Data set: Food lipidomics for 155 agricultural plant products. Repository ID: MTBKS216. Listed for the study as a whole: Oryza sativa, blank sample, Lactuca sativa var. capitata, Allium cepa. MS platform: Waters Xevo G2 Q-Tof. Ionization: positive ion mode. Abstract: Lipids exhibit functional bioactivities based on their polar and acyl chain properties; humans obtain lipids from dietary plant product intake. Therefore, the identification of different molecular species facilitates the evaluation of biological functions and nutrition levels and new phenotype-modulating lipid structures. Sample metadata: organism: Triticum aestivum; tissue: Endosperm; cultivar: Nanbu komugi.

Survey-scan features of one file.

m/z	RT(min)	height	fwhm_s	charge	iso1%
139.078	0.94	7.7e2	6	-	-
199.166	0.94	6.4e2	2	-	-
246.133	0.94	6.1e2	2	-	-
315.252	0.95	1.4e3	2	-	-
213.150	0.95	7.6e2	2	-	-
215.162	0.95	7.2e2	1	-	-
201.115	0.95	9.8e2	1	-	-
181.119	0.95	9.2e2	3	-	-
267.127	0.95	8.3e2	2	-	-
311.181	0.95	7.1e2	2	-	-
188.957	0.96	1.3e3	8	-	-
171.149	0.96	1.7e3	5	-	-
241.142	0.96	9.7e2	4	-	-
195.100	0.96	7.6e2	3	-	-
295.154	0.96	7.0e2	2	-	-
188.960	0.97	1.4e3	8	-	-
239.156	0.97	6.3e2	3	-	-
280.166	0.97	6.2e2	2	-	-
199.136	0.97	5.9e2	3	-	-
151.096	0.97	7.0e2	3	-	-
251.164	0.97	5.9e2	4	-	-
155.106	0.98	1.4e3	3	-	-
245.141	0.98	8.1e2	3	-	-
139.076	0.98	9.3e2	6	-	-
272.151	0.98	6.1e2	3	-	-
190.959	0.98	1.7e3	14	-	-
293.210	0.98	6.0e2	4	-	-
187.130	0.98	5.9e2	2	-	-
129.102	0.99	8.4e2	6	-	-
225.154	0.99	6.3e2	1	-	-
209.118	0.99	1.2e3	10	-	-
227.201	0.99	1.2e3	14	-	-
256.163	0.99	1.2e3	3	-	-
279.232	0.99	1.1e3	5	-	-
197.119	0.99	8.8e2	6	-	-
213.153	0.99	7.2e2	1	-	-
139.048	1.00	1.4e3	4	-	-
337.236	1.00	1.2e3	4	-	-
271.154	1.00	1.1e3	8	-	-
239.134	1.00	1.1e3	3	-	-
187.098	1.00	8.6e2	6	-	-
119.086	1.00	7.7e2	4	-	-
125.063	1.00	6.7e2	2	-	-
237.182	1.00	6.5e2	3	-	-
237.152	1.00	1.2e3	2	-	-
288.185	1.00	1.1e3	2	-	-
139.051	1.00	9.2e2	5	-	-
223.133	1.00	6.6e2	5	-	-
297.244	1.01	1.7e3	8	1	24
315.255	1.01	1.2e3	3	-	-
318.192	1.01	7.5e2	2	-	-
153.092	1.01	1.2e3	37	-	-
115.076	1.01	9.0e2	4	-	-
245.134	1.01	8.2e2	2	-	-
185.119	1.01	1.8e3	4	-	-
228.199	1.01	1.3e3	3	-	-
255.198	1.01	8.9e2	5	-	-
241.147	1.01	7.3e2	10	-	-
276.153	1.01	6.4e2	5	-	-
156.110	1.01	6.0e2	5	-	-
304.178	1.01	5.9e2	3	-	-
295.191	1.02	1.3e3	1	-	-
295.223	1.02	7.2e2	2	-	-
256.157	1.02	5.9e2	3	-	-
228.195	1.02	1.2e3	3	-	-
301.160	1.02	7.4e2	3	-	-
271.191	1.02	7.3e2	5	-	-
195.103	1.02	6.9e2	5	-	-
309.210	1.02	6.1e2	2	-	-
165.093	1.02	6.0e2	4	-	-
199.136	1.02	6.0e2	3	-	-
113.062	1.03	6.8e2	4	-	-
302.191	1.03	6.2e2	2	-	-
229.145	1.03	1.6e3	7	-	-
171.152	1.03	1.1e3	5	-	-
229.104	1.03	8.2e2	4	-	-
197.155	1.03	7.2e2	7	-	-
255.164	1.04	1.2e3	3	-	-
171.103	1.04	1.1e3	13	-	-
257.140	1.04	9.1e2	1	-	-
115.075	1.04	9.0e2	1	-	-
169.126	1.04	8.2e2	3	-	-
285.164	1.04	6.2e2	5	-	-
201.117	1.05	9.4e2	5	-	-
217.105	1.05	8.2e2	2	-	-
251.165	1.05	7.2e2	3	-	-
253.185	1.05	7.1e2	4	-	-
195.098	1.05	6.1e2	3	-	-
253.143	1.05	1.3e3	2	-	-
193.124	1.05	1.3e3	4	-	-
195.139	1.05	1.1e3	6	-	-
127.080	1.05	9.1e2	4	-	-
391.278	1.05	7.8e2	5	-	-
237.147	1.05	6.5e2	4	-	-
193.143	1.05	6.2e2	4	-	-
109.068	1.06	6.4e2	1	-	-
304.176	1.06	6.0e2	5	-	-
228.198	1.06	1.5e3	3	-	-
244.155	1.06	1.3e3	4	-	-
269.175	1.06	7.4e2	11	-	-
255.116	1.06	7.2e2	2	-	-
137.095	1.06	7.1e2	2	-	-
255.161	1.06	1.3e3	9	-	-
228.137	1.06	6.4e2	4	-	-
185.115	1.07	1.2e3	3	-	-
245.141	1.07	8.0e2	6	-	-
155.106	1.08	1.5e3	5	-	-
239.127	1.08	1.3e3	4	-	-
211.097	1.08	1.2e3	13	-	-
205.091	1.08	9.6e2	2	-	-
262.164	1.08	8.8e2	6	-	-
119.090	1.08	8.3e2	16	-	-
182.190	1.08	7.4e2	2	-	-
225.110	1.08	6.8e2	2	-	-
197.115	1.08	8.7e2	3	-	-
181.086	1.08	7.8e2	2	-	-
199.173	1.08	6.2e2	1	-	-
255.127	1.08	6.1e2	2	-	-
123.080	1.09	1.6e3	8	-	-
267.153	1.09	9.6e2	3	-	-
129.104	1.09	7.5e2	2	-	-
225.179	1.09	6.3e2	2	-	-
171.149	1.09	1.2e3	10	-	-
294.210	1.09	9.8e2	2	-	-
255.194	1.09	8.8e2	4	-	-
391.286	1.09	7.0e2	2	-	-
137.099	1.09	6.1e2	2	-	-
269.135	1.09	1.2e3	4	-	-
260.148	1.09	8.3e2	3	-	-
213.149	1.09	8.1e2	7	-	-
277.183	1.09	6.2e2	1	-	-
188.960	1.10	1.4e3	6	-	-
205.082	1.10	1.1e3	3	-	-
225.114	1.10	1.2e3	5	-	-
239.130	1.10	1.2e3	7	-	-
213.111	1.11	1.1e3	3	-	-
195.123	1.11	8.1e2	7	-	-
117.097	1.11	6.9e2	2	-	-
255.132	1.11	6.2e2	2	-	-
302.200	1.11	5.8e2	4	-	-
182.192	1.11	5.8e2	3	-	-
197.154	1.11	7.2e2	4	-	-
121.101	1.11	6.5e2	2	-	-
260.154	1.12	1.3e3	4	-	-
267.124	1.12	8.3e2	4	-	-
257.139	1.12	6.3e2	7	-	-
271.158	1.12	6.2e2	2	-	-
239.162	1.12	8.3e2	3	-	-
245.144	1.12	8.3e2	2	-	-
199.094	1.12	7.1e2	2	-	-
197.118	1.13	1.3e3	3	-	-
304.183	1.13	1.0e3	1	-	-
316.178	1.13	5.8e2	2	-	-
213.151	1.13	1.0e3	1	-	-
271.180	1.13	8.7e2	2	-	-
288.182	1.13	1.0e3	5	-	-
241.142	1.14	1.4e3	7	-	-
137.098	1.14	9.0e2	4	-	-
171.106	1.14	8.0e2	1	-	-
280.165	1.14	9.3e2	4	-	-
255.199	1.14	8.6e2	3	-	-
251.166	1.14	7.9e2	2	-	-
169.124	1.14	6.6e2	2	-	-
353.270	1.15	8.4e2	4	-	-
283.154	1.15	8.2e2	6	-	-
243.157	1.15	6.4e2	2	-	-
311.289	1.15	6.4e2	3	-	-
260.151	1.16	1.1e3	2	-	-
187.128	1.16	9.4e2	2	-	-
276.144	1.16	8.0e2	2	-	-
165.086	1.16	9.1e2	2	-	-
318.190	1.16	8.4e2	8	-	-
229.107	1.16	7.5e2	5	-	-
217.113	1.16	5.8e2	5	-	-
201.119	1.16	1.2e3	2	-	-
181.124	1.16	7.4e2	7	-	-
285.166	1.16	6.1e2	5	-	-
251.185	1.17	1.2e3	4	-	-
225.112	1.17	1.1e3	2	-	-
246.175	1.17	9.9e2	2	-	-
269.177	1.17	8.9e2	3	-	-
281.133	1.17	8.4e2	2	-	-
262.167	1.17	8.3e2	2	-	-
215.128	1.17	6.5e2	3	-	-
239.128	1.17	1.3e3	6	-	-
256.148	1.17	7.6e2	1	-	-
393.266	1.17	6.8e2	1	-	-
391.279	1.17	6.4e2	4	-	-
257.214	1.17	6.0e2	2	-	-
353.264	1.18	1.4e3	2	-	-
229.146	1.18	1.4e3	6	-	-
212.133	1.18	9.7e2	2	-	-
129.100	1.18	8.0e2	2	-	-
225.152	1.18	6.8e2	2	-	-
199.169	1.18	6.5e2	4	-	-
171.101	1.18	1.1e3	5	-	-
101.060	1.18	9.3e2	2	-	-
129.105	1.18	6.9e2	5	-	-
151.114	1.18	6.6e2	3	-	-
239.205	1.18	5.9e2	3	-	-
269.248	1.19	1.7e3	14	-	-
211.098	1.19	1.0e3	3	-	-
213.110	1.19	9.1e2	4	-	-
197.119	1.19	8.2e2	2	-	-
109.103	1.19	6.9e2	2	-	-
165.091	1.19	7.3e2	5	-	-
318.196	1.19	7.2e2	3	-	-
237.147	1.19	7.0e2	3	-	-
209.153	1.19	6.7e2	5	-	-
201.112	1.19	1.1e3	10	-	-
197.152	1.19	1.0e3	2	-	-
195.140	1.19	9.9e2	3	-	-
209.119	1.19	9.7e2	8	-	-
111.081	1.19	9.1e2	4	-	-
269.140	1.20	1.1e3	5	-	-
267.121	1.20	6.8e2	4	-	-
199.101	1.20	6.3e2	3	-	-
193.122	1.20	8.5e2	3	-	-
107.073	1.20	5.9e2	3	-	-
277.216	1.21	1.4e3	3	-	-
251.190	1.21	1.0e3	4	-	-
171.107	1.21	8.1e2	2	-	-
197.114	1.21	7.9e2	2	-	-
227.200	1.21	7.5e2	2	-	-
279.229	1.21	6.7e2	3	-	-
246.170	1.21	1.0e3	11	-	-
201.114	1.21	9.6e2	2	-	-
251.131	1.21	6.5e2	2	-	-
179.108	1.22	7.6e2	11	-	-
243.124	1.22	6.1e2	8	-	-
171.151	1.22	1.3e3	5	-	-
139.050	1.22	1.0e3	6	-	-
115.073	1.22	7.8e2	2	-	-
225.146	1.23	6.5e2	5	-	-
317.293	1.23	9.4e2	1	-	-
115.077	1.23	8.0e2	4	-	-
167.108	1.23	1.5e3	5	-	-
253.145	1.23	9.6e2	2	-	-
241.143	1.23	7.5e2	2	-	-
251.178	1.23	7.1e2	2	-	-
207.137	1.23	6.3e2	2	-	-
344.230	1.23	6.1e2	3	-	-
127.077	1.24	7.8e2	3	-	-
195.102	1.24	7.5e2	5	-	-
151.098	1.24	6.8e2	2	-	-
243.129	1.24	6.1e2	2	-	-
141.092	1.24	7.9e2	6	-	-
195.120	1.24	6.9e2	2	-	-
209.120	1.25	1.1e3	2	-	-
293.214	1.25	6.9e2	3	-	-
614.498	1.25	6.3e2	3	-	-
311.294	1.25	1.0e3	13	1	30
229.104	1.25	7.7e2	2	-	-
119.087	1.26	1.7e3	1	-	-
239.163	1.26	9.4e2	4	-	-
193.157	1.26	7.5e2	2	-	-
151.110	1.26	6.7e2	2	-	-
185.118	1.26	1.3e3	2	-	-
183.135	1.26	9.6e2	2	-	-
251.128	1.26	7.7e2	4	-	-
215.130	1.26	8.2e2	1	-	-
270.256	1.26	5.9e2	3	-	-
281.138	1.27	8.0e2	1	-	-
271.193	1.27	6.4e2	6	-	-
199.097	1.27	8.3e2	2	-	-
281.247	1.27	6.7e2	2	-	-
255.196	1.27	6.6e2	2	-	-
518.319	1.28	1.7e3	3	-	-
298.273	1.28	1.3e3	5	-	-
237.147	1.28	9.2e2	1	-	-
195.101	1.28	7.8e2	5	-	-
223.134	1.28	7.0e2	13	-	-
253.219	1.28	6.8e2	5	-	-
151.099	1.28	6.6e2	3	-	-
169.128	1.28	6.2e2	2	-	-
318.196	1.28	6.0e2	3	-	-
157.084	1.28	9.7e2	3	-	-
271.149	1.28	8.2e2	4	-	-
245.138	1.28	7.5e2	3	-	-
211.102	1.29	1.1e3	3	-	-
215.162	1.29	6.5e2	2	-	-
259.192	1.29	1.5e3	5	-	-
317.289	1.29	1.4e3	5	-	-
302.199	1.29	8.6e2	2	-	-
253.143	1.29	8.5e2	2	-	-
141.090	1.29	8.2e2	5	-	-
187.099	1.29	8.0e2	3	-	-
295.189	1.29	7.2e2	3	-	-
519.331	1.29	6.9e2	3	-	-
193.123	1.29	6.7e2	10	-	-
265.215	1.29	5.9e2	3	-	-
255.125	1.30	9.2e2	5	-	-
304.175	1.30	9.0e2	3	-	-
169.123	1.30	5.9e2	8	-	-
171.103	1.30	1.1e3	12	-	-
285.168	1.30	9.3e2	4	-	-
206.093	1.30	7.0e2	3	-	-
193.142	1.30	6.6e2	4	-	-
301.144	1.31	1.0e3	5	-	-
271.153	1.31	8.0e2	12	-	-
165.093	1.31	7.2e2	4	-	-
185.120	1.32	1.4e3	10	-	-
256.157	1.32	9.6e2	3	-	-
274.165	1.32	6.9e2	8	-	-
229.108	1.32	6.8e2	14	-	-
272.154	1.32	6.1e2	8	-	-
239.129	1.33	7.1e2	6	-	-
251.189	1.34	1.3e3	13	-	-
225.113	1.34	1.1e3	16	-	-
197.118	1.34	9.5e2	18	-	-
244.158	1.34	9.5e2	5	-	-
253.179	1.34	8.4e2	5	-	-
225.186	1.34	7.0e2	6	-	-
227.204	1.34	6.9e2	5	-	-
293.210	1.34	6.0e2	6	-	-
201.115	1.35	1.2e3	5	-	-
155.106	1.35	1.3e3	7	-	-
150.029	1.35	1.2e3	4	-	-
255.121	1.35	8.2e2	6	-	-
260.153	1.35	8.2e2	6	-	-
211.098	1.35	8.2e2	4	-	-
199.133	1.35	7.1e2	3	-	-
255.191	1.35	6.3e2	5	-	-
287.183	1.35	5.9e2	5	-	-
229.147	1.36	9.9e2	6	-	-
179.107	1.36	9.4e2	6	-	-
288.175	1.36	8.6e2	3	-	-
243.122	1.36	8.6e2	3	-	-
185.083	1.36	7.5e2	13	-	-
165.089	1.36	6.8e2	6	-	-
239.153	1.36	6.0e2	4	-	-
129.104	1.37	1.2e3	3	-	-
298.278	1.37	1.0e3	4	-	-
197.156	1.37	9.8e2	9	-	-
269.141	1.37	8.6e2	8	-	-
139.113	1.37	6.9e2	6	-	-
255.159	1.38	1.3e3	25	-	-
209.116	1.38	1.1e3	5	-	-
255.230	1.38	7.2e2	4	-	-
318.176	1.38	6.9e2	3	-	-
115.078	1.39	9.7e2	10	-	-
251.160	1.39	7.4e2	2	-	-
125.099	1.40	6.6e2	3	-	-
171.147	1.41	1.2e3	5	-	-
295.149	1.41	7.2e2	3	-	-
239.201	1.41	6.4e2	6	-	-
169.125	1.41	6.0e2	4	-	-
190.958	1.42	1.5e3	21	-	-
229.193	1.42	6.8e2	2	-	-
255.155	1.42	6.8e2	4	-	-
195.126	1.42	6.2e2	4	-	-
271.226	1.42	6.1e2	6	-	-
213.182	1.43	9.0e2	2	-	-
215.125	1.43	7.4e2	6	-	-
274.170	1.43	7.4e2	2	-	-
149.932	1.44	1.8e3	77	-	-
199.100	1.44	7.2e2	7	-	-
303.195	1.44	7.0e2	1	-	-
295.193	1.44	6.2e2	3	-	-
301.135	1.44	5.9e2	6	-	-
301.293	1.44	1.3e3	7	-	-
167.108	1.44	1.3e3	31	-	-
127.078	1.44	1.3e3	2	-	-
246.170	1.44	1.2e3	4	-	-
267.162	1.44	7.1e2	2	-	-
213.115	1.45	1.5e3	16	-	-
188.959	1.45	1.4e3	16	-	-
211.093	1.45	7.9e2	2	-	-
225.151	1.45	7.6e2	1	-	-
251.127	1.45	5.9e2	14	-	-
190.961	1.45	1.6e3	2	-	-
227.205	1.45	1.0e3	4	-	-
251.132	1.45	6.9e2	8	-	-
260.148	1.45	1.1e3	7	-	-
171.103	1.45	1.1e3	10	-	-
253.143	1.45	9.1e2	2	-	-
241.216	1.45	6.4e2	11	-	-
139.049	1.46	1.1e3	16	-	-
195.138	1.46	9.7e2	22	-	-
262.167	1.46	8.9e2	11	-	-
143.073	1.46	8.9e2	2	-	-
267.124	1.46	8.1e2	2	-	-
403.229	1.46	7.3e2	6	-	-
318.193	1.46	7.1e2	3	-	-
165.095	1.46	6.5e2	6	-	-
280.163	1.47	1.3e3	15	-	-
141.093	1.47	1.1e3	14	-	-
181.089	1.47	7.5e2	10	-	-
296.231	1.47	6.5e2	9	-	-
171.149	1.48	1.4e3	10	-	-
288.183	1.48	8.0e2	4	-	-
272.152	1.48	7.0e2	5	-	-
274.167	1.49	1.1e3	12	-	-
211.099	1.49	6.7e2	4	-	-
237.151	1.50	7.8e2	4	-	-
111.079	1.50	7.4e2	5	-	-
269.171	1.50	7.1e2	6	-	-
278.221	1.50	6.2e2	7	-	-
319.225	1.50	1.5e3	3	-	-
228.194	1.50	9.0e2	3	-	-
